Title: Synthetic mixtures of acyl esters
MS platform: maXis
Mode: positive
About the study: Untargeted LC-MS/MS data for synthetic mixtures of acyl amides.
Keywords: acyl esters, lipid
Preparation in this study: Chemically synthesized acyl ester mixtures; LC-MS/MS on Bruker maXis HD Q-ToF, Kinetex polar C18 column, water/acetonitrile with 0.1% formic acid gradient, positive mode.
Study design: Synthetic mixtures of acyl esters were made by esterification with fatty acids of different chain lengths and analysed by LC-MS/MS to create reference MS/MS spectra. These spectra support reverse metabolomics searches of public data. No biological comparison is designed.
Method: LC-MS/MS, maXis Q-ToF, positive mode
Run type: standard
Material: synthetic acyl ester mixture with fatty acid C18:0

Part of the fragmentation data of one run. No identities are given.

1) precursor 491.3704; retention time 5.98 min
167.1237 = 92, 169.0444 = 78, 195.0979 = 116, 209.0799 = 95, 263.2413 = 69
321.2362 = 82, 349.2303 = 160, 449.2859 = 77, 449.3258 = 379, 450.3258 = 124
451.3367 = 189, 489.3467 = 185, 489.3911 = 134, 491.3698 = 10000

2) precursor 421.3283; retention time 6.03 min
149.0210 = 5522, 150.0237 = 421, 152.0677 = 411, 153.1251 = 533, 155.1124 = 386
193.0849 = 411, 263.1226 = 401, 419.2105 = 457, 419.2740 = 416, 419.3023 = 543
421.3285 = 10000

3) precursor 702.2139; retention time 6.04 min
209.0755 = 1210, 223.0615 = 1431, 299.0585 = 2192, 352.3557 = 10000, 354.3703 = 9404
355.0696 = 4099, 359.0272 = 3264, 371.1040 = 1385, 428.3857 = 3049, 429.0913 = 1420
429.3919 = 2197, 469.3308 = 1874, 699.5312 = 1221, 700.5193 = 1198

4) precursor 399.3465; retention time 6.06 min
149.1327 = 221, 153.1272 = 265, 225.0419 = 883, 265.0173 = 457, 266.9990 = 389
281.0491 = 2394, 282.0504 = 815, 283.0308 = 1410, 284.0311 = 406, 285.0297 = 289
299.0615 = 10000, 300.0612 = 2776, 301.0591 = 1267, 340.3576 = 223

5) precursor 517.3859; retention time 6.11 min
153.1227 = 2267, 163.1473 = 1476, 177.1629 = 3047, 181.1565 = 1594, 195.0983 = 4097
195.1751 = 1724, 211.1330 = 1794, 265.1392 = 1665, 265.2545 = 1499, 266.2547 = 2244
321.2370 = 6987, 322.2448 = 1488, 515.3765 = 1971, 517.3782 = 10000

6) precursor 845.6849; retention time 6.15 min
153.1254 = 278, 421.3279 = 4006, 422.3313 = 1129, 447.3440 = 10000, 448.3474 = 2917
449.3508 = 423

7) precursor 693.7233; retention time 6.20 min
338.3410 = 3545, 339.3436 = 886, 340.3566 = 10000, 341.3593 = 2428, 342.3663 = 245
354.3733 = 1082, 355.3777 = 247, 428.3892 = 374

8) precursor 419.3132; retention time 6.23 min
149.0207 = 10000, 153.0517 = 1307, 223.0934 = 1132, 311.2957 = 1334, 417.3215 = 1307
419.3133 = 6523

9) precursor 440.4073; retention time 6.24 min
149.1295 = 838, 153.1254 = 1476, 156.1369 = 10000, 157.1389 = 1329, 167.1420 = 809
170.1517 = 3430, 174.1462 = 2566, 179.0671 = 1203, 184.1681 = 7124, 185.1708 = 1295
202.1807 = 1349, 237.1104 = 765, 255.1183 = 652, 314.3032 = 628

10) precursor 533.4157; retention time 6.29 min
149.1302 = 261, 195.0964 = 612, 196.0996 = 276, 209.1144 = 1622, 210.1167 = 243
245.2255 = 314, 263.2356 = 340, 267.1558 = 482, 321.2395 = 1356, 322.2414 = 370
419.3178 = 401, 491.3733 = 274, 531.4005 = 5112, 533.4170 = 10000

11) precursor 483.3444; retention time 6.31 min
149.1302 = 1028, 153.1266 = 797, 159.0400 = 4707, 160.0448 = 446, 167.1414 = 743
199.1326 = 345, 205.1945 = 532, 219.2103 = 389, 223.2040 = 415, 237.2194 = 364
347.2919 = 2581, 348.2943 = 466, 481.3856 = 8584, 483.3452 = 10000

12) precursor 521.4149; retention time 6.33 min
153.1251 = 362, 195.0969 = 2769, 197.1128 = 573, 225.0403 = 571, 253.1409 = 341
263.2381 = 396, 265.1377 = 391, 281.1686 = 486, 309.2046 = 883, 321.2380 = 1168
391.2833 = 554, 477.3506 = 354, 519.4014 = 10000, 521.4141 = 8789

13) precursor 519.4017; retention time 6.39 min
195.0974 = 4597, 197.1138 = 522, 225.0407 = 674, 265.1399 = 822, 281.0520 = 448
299.0596 = 699, 309.2042 = 481, 321.2397 = 785, 325.3102 = 841, 359.0259 = 382
377.2653 = 340, 391.2820 = 831, 517.3735 = 1573, 519.4017 = 10000

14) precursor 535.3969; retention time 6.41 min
149.1306 = 186, 163.1474 = 175, 209.1131 = 146, 211.1282 = 112, 245.2267 = 119
250.1393 = 436, 251.1237 = 1455, 252.1255 = 179, 263.2347 = 162, 421.3281 = 1445
422.3338 = 439, 532.3946 = 171, 533.4162 = 1108, 535.3972 = 10000

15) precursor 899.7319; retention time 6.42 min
449.3602 = 1429, 450.3599 = 396, 461.3597 = 10000, 462.3633 = 2986, 463.3664 = 478
475.3752 = 3081, 476.3802 = 735, 493.3844 = 217

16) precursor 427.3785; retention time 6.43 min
145.1221 = 1426, 149.0432 = 1198, 160.1317 = 10000, 161.1355 = 1140, 205.1936 = 1130
223.2038 = 1666, 225.0409 = 1149, 241.2135 = 944, 281.0505 = 1230, 283.0264 = 1321
299.0595 = 6934, 300.0657 = 1616, 424.3561 = 963, 425.3521 = 1067

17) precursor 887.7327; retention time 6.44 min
355.2622 = 293, 421.3273 = 325, 433.3247 = 509, 435.3461 = 215, 447.3447 = 676
449.3581 = 4629, 450.3622 = 1244, 451.3666 = 288, 461.3583 = 10000, 462.3635 = 2360
463.3797 = 389, 493.3843 = 2576, 535.4019 = 272

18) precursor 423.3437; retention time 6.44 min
149.1325 = 310, 158.1523 = 649, 160.1329 = 2964, 179.0667 = 346, 181.0852 = 368
191.0663 = 379, 205.1952 = 476, 209.0780 = 664, 221.1159 = 296, 237.1067 = 393
277.0956 = 328, 421.2057 = 509, 421.3289 = 9980, 423.3427 = 10000

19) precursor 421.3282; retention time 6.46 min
153.0519 = 391, 158.1508 = 244, 161.1324 = 253, 177.1622 = 299, 179.1014 = 244
225.0412 = 437, 235.1249 = 232, 237.1106 = 232, 275.1598 = 263, 419.2347 = 266
419.3607 = 293, 421.3288 = 10000

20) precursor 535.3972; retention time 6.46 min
149.1293 = 261, 197.1115 = 228, 209.1146 = 438, 211.1289 = 1216, 245.2239 = 262
251.1244 = 1504, 252.1296 = 249, 263.2344 = 238, 265.1413 = 196, 345.2777 = 333
421.3272 = 1627, 422.3336 = 370, 533.4177 = 3953, 535.3975 = 10000

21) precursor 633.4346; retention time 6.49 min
251.1239 = 2179, 269.2426 = 638, 339.2654 = 645, 355.2633 = 3850, 365.1941 = 1953
366.3703 = 751, 405.2979 = 1302, 413.3354 = 883, 489.3888 = 732, 519.3673 = 2837
520.3762 = 1246, 631.4171 = 895, 631.4653 = 1447, 633.4355 = 10000

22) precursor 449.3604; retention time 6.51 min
149.0235 = 536, 149.0418 = 471, 164.1022 = 2295, 167.0529 = 867, 170.1534 = 490
183.0999 = 474, 184.1677 = 4776, 198.1852 = 3458, 200.2008 = 1288, 202.1798 = 1041
225.0419 = 686, 361.0241 = 1378, 447.3453 = 3409, 449.3651 = 10000

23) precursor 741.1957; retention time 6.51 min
149.0428 = 3096, 167.0535 = 3547, 225.0421 = 1929, 239.0928 = 3267, 281.0497 = 2712
299.0606 = 10000, 300.0606 = 2512, 301.0584 = 1592, 341.0174 = 1260, 344.9754 = 1696
355.0691 = 2020, 359.0277 = 5225, 360.0286 = 1415, 415.0358 = 2443

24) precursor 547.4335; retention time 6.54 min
161.1303 = 493, 167.0827 = 748, 195.1741 = 477, 321.2406 = 835, 323.2229 = 1014
323.2543 = 461, 324.3232 = 471, 505.3863 = 569, 505.4967 = 5903, 506.4985 = 2288
507.3725 = 1041, 507.5014 = 645, 545.4046 = 5337, 547.4346 = 10000

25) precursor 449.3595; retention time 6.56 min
147.0631 = 450, 149.0421 = 833, 167.0552 = 897, 168.0556 = 508, 223.0598 = 481
225.0393 = 812, 227.0368 = 526, 343.0154 = 450, 344.9921 = 539, 359.0262 = 682
360.0266 = 607, 361.0295 = 1627, 447.3469 = 2971, 449.3605 = 10000

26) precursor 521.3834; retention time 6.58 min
177.1615 = 2186, 223.0602 = 1492, 225.0432 = 2638, 240.2325 = 2258, 263.2395 = 988
271.2766 = 1171, 281.0472 = 1093, 299.0611 = 2905, 301.0558 = 1217, 309.1985 = 1263
377.2674 = 2003, 479.3713 = 5024, 480.3748 = 1414, 519.3990 = 10000

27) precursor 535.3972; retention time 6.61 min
155.0662 = 76, 195.0977 = 92, 209.1122 = 68, 251.1240 = 1598, 252.1273 = 215
263.2373 = 64, 265.1385 = 68, 321.2407 = 62, 421.3277 = 1897, 422.3318 = 534
423.3346 = 89, 533.4171 = 554, 535.3970 = 10000

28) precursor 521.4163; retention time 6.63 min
149.1299 = 1081, 167.1405 = 1060, 209.1122 = 1269, 223.0606 = 2458, 225.0427 = 4001
240.2304 = 2191, 281.0505 = 1341, 299.0630 = 3042, 300.0621 = 1601, 301.0594 = 1060
377.2704 = 2666, 378.2691 = 1269, 518.3829 = 1139, 519.3994 = 10000

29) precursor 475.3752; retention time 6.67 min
266.9982 = 2649, 267.9971 = 1087, 268.9777 = 834, 285.0080 = 10000, 286.0089 = 3274
287.0061 = 2388, 299.0595 = 1644, 303.0190 = 775, 355.0685 = 4202, 356.0709 = 1301
357.0661 = 1376, 473.3042 = 702, 473.3431 = 2939, 475.3748 = 1730

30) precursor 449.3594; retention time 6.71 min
149.0227 = 299, 168.1385 = 272, 186.1474 = 251, 187.0367 = 696, 209.0796 = 282
359.0229 = 299, 407.3124 = 417, 408.3138 = 231, 447.3027 = 251, 447.3472 = 552
449.3586 = 10000

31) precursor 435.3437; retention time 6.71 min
153.0892 = 223, 167.0697 = 296, 168.0711 = 238, 185.1295 = 229, 193.0831 = 238
209.0798 = 229, 213.1613 = 223, 223.0942 = 238, 287.0068 = 261, 291.2340 = 249
355.2638 = 449, 433.2565 = 240, 433.3334 = 235, 435.3427 = 10000

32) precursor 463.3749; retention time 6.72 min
179.1014 = 486, 184.1675 = 1121, 193.0802 = 369, 198.1844 = 1467, 200.2015 = 342
212.1990 = 1359, 223.0612 = 616, 225.0441 = 688, 299.0544 = 626, 421.3224 = 396
460.4197 = 387, 461.3010 = 518, 461.3599 = 6440, 463.3773 = 10000

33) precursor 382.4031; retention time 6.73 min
158.1514 = 203, 179.0642 = 80, 186.1838 = 58, 195.0963 = 63, 198.1824 = 58
209.0774 = 57, 267.1206 = 60, 298.3098 = 332, 299.3164 = 129, 312.3254 = 1893
313.3289 = 456, 326.3412 = 70, 380.3871 = 637, 382.4039 = 10000

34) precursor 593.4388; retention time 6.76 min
155.0677 = 702, 269.1345 = 3550, 270.1382 = 609, 299.0602 = 444, 310.3102 = 697
311.1844 = 389, 325.3081 = 338, 355.0675 = 338, 461.3580 = 3232, 462.3607 = 1080
590.4379 = 586, 591.4060 = 433, 591.4595 = 759, 593.4389 = 10000

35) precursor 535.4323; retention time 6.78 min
167.1428 = 229, 211.1283 = 2494, 281.1684 = 265, 309.2027 = 493, 323.2103 = 258
337.2323 = 516, 347.2900 = 387, 391.2853 = 1302, 392.2820 = 823, 493.3854 = 487
494.3780 = 278, 532.3914 = 976, 533.4175 = 1827, 535.4312 = 10000

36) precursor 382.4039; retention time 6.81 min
158.1501 = 106, 184.1671 = 89, 249.1121 = 113, 267.1200 = 91, 285.2819 = 120
298.3106 = 366, 312.3252 = 2585, 313.3290 = 502, 326.3428 = 128, 380.3882 = 1906
382.4040 = 10000

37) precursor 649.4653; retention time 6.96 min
251.1247 = 1848, 252.1301 = 282, 285.2787 = 10000, 303.2870 = 2025, 355.2619 = 517
365.1951 = 742, 366.1839 = 231, 397.3078 = 414, 421.3278 = 645, 422.3308 = 508
535.3956 = 1360, 536.3984 = 618, 647.4474 = 571, 649.4639 = 6099

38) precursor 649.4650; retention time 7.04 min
251.1237 = 2542, 252.1272 = 287, 285.2778 = 106, 355.2594 = 108, 365.1923 = 2178
366.1955 = 524, 397.3081 = 95, 421.3283 = 1229, 422.3307 = 298, 535.3967 = 2937
536.3998 = 1017, 537.4040 = 203, 647.4547 = 82, 649.4646 = 10000

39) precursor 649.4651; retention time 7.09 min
251.1238 = 2556, 252.1282 = 295, 352.3571 = 178, 365.1921 = 2069, 366.1959 = 440
369.2244 = 719, 421.3266 = 989, 422.3324 = 385, 505.3532 = 96, 535.3972 = 3213
536.4008 = 878, 537.4023 = 198, 647.4441 = 290, 649.4646 = 10000

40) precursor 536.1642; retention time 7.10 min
147.0639 = 1361, 149.0430 = 2573, 167.0535 = 2805, 223.0627 = 735, 225.0420 = 866
239.0927 = 1233, 281.0492 = 3052, 282.0487 = 804, 299.0606 = 10000, 300.0605 = 2169
301.0590 = 1324, 344.9765 = 2004, 359.0268 = 1005, 415.0369 = 1981

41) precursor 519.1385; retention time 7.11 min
147.0639 = 1163, 149.0427 = 2764, 167.0539 = 3325, 225.0413 = 1252, 239.0923 = 901
281.0491 = 2842, 283.0297 = 912, 299.0612 = 10000, 300.0617 = 2483, 301.0590 = 1216
344.9752 = 2114, 359.0291 = 1050, 415.0339 = 795, 517.3708 = 1294

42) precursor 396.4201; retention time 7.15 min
209.0762 = 60, 284.2950 = 380, 340.3567 = 1364, 341.3585 = 325, 355.2628 = 58
396.4201 = 10000

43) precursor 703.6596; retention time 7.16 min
213.1630 = 1118, 227.1428 = 1356, 241.1934 = 964, 245.1525 = 2296, 337.2501 = 3616
355.2614 = 6001, 356.2674 = 2020, 363.3234 = 6880, 364.3255 = 1384, 382.3080 = 1581
397.3087 = 10000, 398.3106 = 3115, 411.3264 = 3574, 412.3299 = 1118

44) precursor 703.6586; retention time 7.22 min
213.1628 = 828, 245.1527 = 2778, 319.2416 = 1439, 337.2530 = 3730, 338.2526 = 1141
355.2623 = 3838, 356.2644 = 1215, 363.3213 = 2087, 382.3112 = 881, 397.3094 = 10000
398.3135 = 2949, 411.3241 = 3772, 412.3284 = 1759, 415.3198 = 858

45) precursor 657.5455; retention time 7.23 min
145.0992 = 344, 159.1151 = 492, 213.1613 = 746, 227.1405 = 577, 227.1770 = 376
245.1519 = 1030, 247.1694 = 435, 259.1691 = 376, 261.1838 = 488, 337.2510 = 652
355.2624 = 10000, 356.2654 = 2942, 357.2670 = 396, 386.3382 = 512

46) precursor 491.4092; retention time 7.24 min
151.1103 = 1593, 184.1690 = 3120, 206.1490 = 1958, 212.1984 = 4124, 226.2117 = 2850
240.2289 = 1767, 251.2332 = 1911, 473.4330 = 1560, 489.3482 = 1305, 489.3919 = 4857
491.4158 = 10000

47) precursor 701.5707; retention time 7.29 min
145.0993 = 1019, 213.1624 = 942, 227.1766 = 1141, 245.1519 = 2827, 319.2468 = 1718
337.2511 = 1923, 338.2491 = 743, 355.2586 = 2891, 356.2659 = 776, 382.3125 = 2327
397.3094 = 10000, 398.3132 = 3518, 411.3260 = 1737, 415.3146 = 801

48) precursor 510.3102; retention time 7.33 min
156.1349 = 530, 226.2154 = 8760, 227.2176 = 1614, 240.2311 = 1685, 241.2314 = 415
244.2252 = 1919, 245.2288 = 248, 248.1641 = 4329, 249.1653 = 1189, 254.2469 = 2009
255.2488 = 434, 272.2579 = 294, 398.1846 = 559, 510.3111 = 10000

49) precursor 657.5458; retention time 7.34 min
159.1147 = 642, 161.1322 = 313, 213.1643 = 582, 245.1537 = 893, 261.1849 = 529
319.2427 = 376, 337.2517 = 803, 355.2618 = 10000, 356.2676 = 2734, 357.2698 = 314
373.2780 = 342, 386.3412 = 2341, 387.3465 = 613, 655.4923 = 817

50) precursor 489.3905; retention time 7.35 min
341.0170 = 249, 347.2895 = 711, 359.0321 = 399, 360.0382 = 331, 447.3396 = 284
449.3573 = 312, 487.3594 = 10000, 487.4363 = 349, 489.3907 = 3752

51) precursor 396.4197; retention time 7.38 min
284.2936 = 456, 285.2975 = 74, 340.3568 = 1438, 341.3598 = 347, 396.4197 = 10000

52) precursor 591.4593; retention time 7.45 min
245.2241 = 258, 263.2371 = 801, 307.1868 = 1144, 308.1924 = 340, 359.2903 = 287
421.3348 = 305, 449.3631 = 780, 450.3675 = 490, 499.4383 = 240, 503.4461 = 226
589.4400 = 4121, 591.4610 = 10000

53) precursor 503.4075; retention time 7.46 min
198.1833 = 1499, 220.1682 = 740, 501.3762 = 10000, 503.4119 = 2656

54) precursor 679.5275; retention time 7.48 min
356.2645 = 149, 391.2900 = 104, 395.2551 = 3359, 396.2604 = 972, 397.2558 = 266
465.3234 = 127, 547.3968 = 102, 677.4935 = 640, 679.5270 = 10000

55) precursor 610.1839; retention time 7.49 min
149.0434 = 1562, 167.0546 = 1584, 221.0825 = 1632, 239.0934 = 4866, 266.9970 = 1161
281.0506 = 1147, 285.0081 = 3689, 299.0597 = 4038, 310.3092 = 2837, 355.0693 = 10000
356.0684 = 3315, 357.0676 = 2065, 415.0375 = 1070, 418.9948 = 1608

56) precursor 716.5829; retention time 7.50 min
213.1651 = 739, 245.1504 = 1096, 319.2423 = 513, 337.2520 = 2512, 338.2571 = 965
355.2617 = 10000, 356.2660 = 1810, 357.2668 = 494, 397.3090 = 2510, 398.3099 = 627
411.3232 = 2292, 412.3289 = 739, 713.5376 = 1068, 714.5394 = 527

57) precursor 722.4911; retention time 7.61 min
439.2021 = 1616, 441.2804 = 723, 495.2644 = 8940, 496.2690 = 3027, 551.3276 = 10000
552.3304 = 3525, 553.3352 = 917, 607.3913 = 8774, 608.3943 = 3672, 609.3980 = 911
663.4532 = 5649, 664.4577 = 2603, 665.4625 = 629, 685.4352 = 1847

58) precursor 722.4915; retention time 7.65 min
439.2034 = 1375, 495.2650 = 7583, 496.2697 = 2727, 551.3285 = 10000, 552.3315 = 3757
553.3356 = 750, 607.3918 = 9692, 608.3942 = 4097, 609.3973 = 860, 663.4536 = 6592
664.4575 = 3293, 665.4631 = 707, 685.4352 = 2563, 686.4384 = 626

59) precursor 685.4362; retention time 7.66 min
281.2474 = 94, 397.2545 = 111, 682.5403 = 133, 683.5347 = 123, 685.4355 = 10000

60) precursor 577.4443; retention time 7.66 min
179.1057 = 62, 251.1234 = 475, 252.1278 = 88, 293.1711 = 2445, 294.1762 = 410
295.1776 = 65, 421.3277 = 1376, 422.3317 = 291, 519.3271 = 65, 535.3973 = 1376
536.3998 = 511, 537.4014 = 177, 575.4132 = 866, 577.4451 = 10000

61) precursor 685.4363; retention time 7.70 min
356.2691 = 102, 398.3199 = 102, 497.2662 = 112, 682.5193 = 102, 683.5366 = 196
685.4372 = 10000

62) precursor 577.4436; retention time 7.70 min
251.1251 = 688, 293.1714 = 2225, 294.1749 = 522, 310.3069 = 643, 324.3258 = 1066
342.3283 = 436, 421.3330 = 778, 422.3302 = 544, 535.3913 = 927, 536.4097 = 355
575.3022 = 355, 575.4136 = 6934, 575.4662 = 872, 577.4445 = 10000

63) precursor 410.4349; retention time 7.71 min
221.1138 = 427, 354.3711 = 1167, 410.4364 = 10000

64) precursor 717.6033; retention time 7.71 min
245.1524 = 1335, 319.2460 = 1010, 337.2512 = 2465, 338.2574 = 918, 355.2625 = 4067
356.2698 = 905, 397.3099 = 10000, 398.3144 = 3569, 415.3235 = 939, 439.2045 = 780
495.2640 = 3826, 551.3290 = 4011, 607.3923 = 3330, 663.4526 = 1866

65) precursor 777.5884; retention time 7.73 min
213.1637 = 787, 227.1774 = 480, 245.1499 = 1223, 319.2397 = 828, 337.2511 = 1853
338.2548 = 563, 355.2616 = 3271, 356.2648 = 596, 397.3105 = 10000, 398.3151 = 2722
415.3177 = 1442, 416.3188 = 417, 551.3239 = 409, 777.5849 = 7583

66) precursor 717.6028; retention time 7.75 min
213.1625 = 712, 245.1516 = 1438, 319.2398 = 1209, 337.2528 = 2083, 355.2603 = 3865
356.2644 = 1009, 397.3078 = 10000, 398.3133 = 3313, 415.3186 = 861, 439.2041 = 1874
495.2642 = 7632, 551.3281 = 9185, 607.3909 = 7290, 663.4571 = 4246

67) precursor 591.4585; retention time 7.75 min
253.1729 = 281, 307.1887 = 3201, 308.1889 = 421, 421.3280 = 1001, 422.3270 = 295
589.4237 = 2290, 591.4603 = 10000

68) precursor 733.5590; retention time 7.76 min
245.1489 = 100, 319.2420 = 90, 337.2484 = 224, 355.2577 = 180, 397.3085 = 610
398.3137 = 263, 453.3041 = 86, 479.3254 = 98, 663.4596 = 95, 731.6204 = 180
733.5596 = 10000

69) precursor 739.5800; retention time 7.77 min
455.3130 = 6992, 456.3125 = 1697, 457.3176 = 738, 495.2648 = 947, 496.2655 = 679
551.3390 = 1143, 552.3351 = 1875, 607.3893 = 2893, 608.3948 = 720, 663.4479 = 947
736.5662 = 1298, 737.5046 = 1047, 737.5792 = 869, 739.5797 = 10000

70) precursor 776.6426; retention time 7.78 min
245.1525 = 1504, 319.2381 = 754, 337.2517 = 2147, 338.2546 = 671, 355.2633 = 1609
356.2627 = 635, 397.3096 = 10000, 398.3154 = 3030, 399.3157 = 349, 415.3143 = 966
551.3253 = 828, 607.3899 = 391, 773.6004 = 368

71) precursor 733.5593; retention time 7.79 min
149.1286 = 176, 209.1284 = 183, 337.2498 = 390, 355.2650 = 185, 397.3092 = 1484
398.3116 = 602, 415.3265 = 187, 731.6130 = 308, 733.5605 = 10000

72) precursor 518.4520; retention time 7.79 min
212.2000 = 429, 225.0474 = 360, 234.1787 = 668, 518.4520 = 10000

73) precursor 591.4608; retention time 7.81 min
307.1870 = 2654, 308.1882 = 731, 421.3281 = 867, 589.4260 = 3391, 591.4572 = 10000

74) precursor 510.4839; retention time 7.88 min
198.1815 = 626, 212.1971 = 529, 226.2146 = 10000, 227.2178 = 1636, 244.2233 = 1155
245.2286 = 491

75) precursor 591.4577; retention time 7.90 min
307.1861 = 3264, 308.1879 = 481, 421.3285 = 1008, 589.4255 = 738, 591.4595 = 10000

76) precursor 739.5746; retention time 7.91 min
209.0787 = 294, 455.3073 = 6519, 456.3113 = 1809, 457.3050 = 280, 473.3222 = 648
737.5035 = 324, 737.5842 = 481, 739.5761 = 10000

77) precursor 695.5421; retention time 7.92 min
397.3062 = 389, 411.2710 = 5596, 412.2706 = 1650, 692.5170 = 925, 693.4661 = 508
695.5421 = 10000

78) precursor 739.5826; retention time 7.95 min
399.3154 = 240, 455.3108 = 9028, 456.3150 = 2024, 457.3129 = 248, 473.3235 = 995
474.3204 = 409, 737.5056 = 355, 737.5864 = 527, 739.5845 = 10000

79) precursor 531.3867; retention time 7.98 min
226.2155 = 437, 248.1965 = 973, 531.3853 = 10000

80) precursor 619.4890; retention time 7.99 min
575.4620 = 745, 576.4654 = 327, 617.5110 = 10000

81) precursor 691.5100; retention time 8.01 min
251.1222 = 560, 293.1699 = 2334, 294.1710 = 373, 365.1914 = 359, 407.2387 = 1069
408.2470 = 614, 421.3278 = 878, 535.3987 = 1825, 536.4070 = 582, 649.4620 = 810
691.5077 = 10000

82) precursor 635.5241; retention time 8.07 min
181.0805 = 522, 309.2010 = 875, 350.2409 = 579, 421.3328 = 730, 632.5037 = 1398
632.5677 = 2284, 633.4576 = 5825, 633.5074 = 10000, 633.6154 = 497, 635.5240 = 7378

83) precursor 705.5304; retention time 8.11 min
307.1871 = 3445, 308.1949 = 595, 421.2544 = 1547, 421.3364 = 633, 422.2635 = 703
422.3248 = 280, 535.3923 = 1692, 536.3974 = 891, 703.5628 = 693, 705.5295 = 10000

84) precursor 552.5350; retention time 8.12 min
156.1399 = 209, 226.2141 = 209, 254.2488 = 299, 268.2640 = 10000, 269.2664 = 2083
282.2782 = 289, 286.2737 = 2123, 287.2812 = 383, 300.2859 = 458, 550.6259 = 983

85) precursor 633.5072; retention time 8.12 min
349.2380 = 645, 363.2545 = 396, 377.2686 = 542, 378.2669 = 253, 421.3290 = 449
449.3547 = 276, 477.3966 = 316, 489.3889 = 558, 630.5181 = 342, 631.4927 = 5293
631.5286 = 3999, 633.5080 = 10000

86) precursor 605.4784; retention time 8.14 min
153.1250 = 354, 163.1482 = 549, 170.1517 = 359, 198.1832 = 443, 247.2416 = 478
265.2547 = 624, 307.1866 = 1678, 321.2058 = 1036, 350.3410 = 4880, 351.3456 = 1249
564.4725 = 381, 603.4007 = 487, 603.4975 = 775, 605.4777 = 10000

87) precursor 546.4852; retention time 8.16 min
286.2725 = 781, 300.2903 = 468, 546.4865 = 10000

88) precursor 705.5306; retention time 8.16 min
251.1240 = 959, 307.1845 = 2205, 308.1920 = 502, 311.2993 = 488, 421.2513 = 1456
422.2591 = 1049, 535.3973 = 1519, 703.5850 = 367, 705.5298 = 10000

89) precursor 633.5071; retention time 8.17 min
349.2335 = 1093, 363.3112 = 301, 377.2664 = 410, 449.3539 = 449, 451.3689 = 332
463.3708 = 508, 477.3889 = 375, 490.4005 = 332, 630.5138 = 644, 631.5209 = 3069
633.5076 = 10000

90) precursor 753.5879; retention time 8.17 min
469.3318 = 1919, 470.3303 = 480, 487.3356 = 267, 488.3456 = 224, 497.3448 = 319
751.5143 = 619, 751.5993 = 498, 753.5898 = 10000

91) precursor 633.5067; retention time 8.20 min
323.2185 = 306, 349.2323 = 615, 449.3587 = 372, 463.3694 = 330, 477.3967 = 295
630.5192 = 810, 631.4550 = 278, 631.5277 = 1793, 633.5076 = 10000
